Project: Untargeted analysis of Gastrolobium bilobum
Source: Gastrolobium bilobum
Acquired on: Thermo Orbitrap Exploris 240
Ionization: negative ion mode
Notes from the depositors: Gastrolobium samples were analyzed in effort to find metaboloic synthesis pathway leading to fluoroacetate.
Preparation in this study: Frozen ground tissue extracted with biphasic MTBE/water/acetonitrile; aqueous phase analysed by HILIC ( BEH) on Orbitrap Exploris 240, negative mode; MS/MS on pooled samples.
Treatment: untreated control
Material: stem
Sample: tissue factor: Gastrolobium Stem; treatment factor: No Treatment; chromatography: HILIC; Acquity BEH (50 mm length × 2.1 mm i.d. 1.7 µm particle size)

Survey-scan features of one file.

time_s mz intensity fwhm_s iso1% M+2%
184 244.9854 1.1e5 24 - -
184 220.9625 5.3e4 9 - -
184 207.0510 4.5e4 6 - -
185 271.1665 4.5e4 1 - -
185 342.8246 4.9e4 3 - -
185 227.0536 6.7e4 1 - -
185 82.9719 4.8e4 5 - -
185 131.0714 4.5e4 10 - -
185 472.8336 1.2e5 12 - -
185 196.8943 9.6e4 10 - -
185 225.8973 4.6e4 1 - -
185 410.8119 5.6e4 5 - -
186 199.0068 4.6e4 4 - -
186 183.0025 8.4e4 1 - -
186 79.0176 5.2e4 2 - -
186 192.9286 5.1e4 5 - -
187 227.0595 7.1e4 3 - -
187 187.8610 2.9e5 24 - -
187 182.9990 2.1e5 6 - -
187 68.0016 1.4e5 3 - -
187 182.9746 8.8e4 1 - -
187 408.8231 8.5e4 11 - -
188 258.9159 3.6e5 28 - -
188 227.0554 8.3e4 2 - -
188 183.0027 8.3e4 3 - -
188 273.0203 6.8e4 14 - -
188 264.8819 7.5e4 17 - -
189 114.9898 4.6e4 8 - -
190 227.0586 8.5e4 4 - -
190 90.9947 6.3e4 5 - -
191 224.8035 9.0e4 19 - -
191 101.9809 6.7e4 5 - -
191 66.0098 1.1e5 1 - -
191 194.9887 5.9e4 18 - -
191 228.9825 7.3e4 11 - -
191 159.8868 4.9e4 4 - -
192 344.9791 9.2e4 4 - -
192 182.9992 1.8e5 5 - -
192 275.9061 5.3e4 14 - -
192 226.8012 7.0e4 3 - -
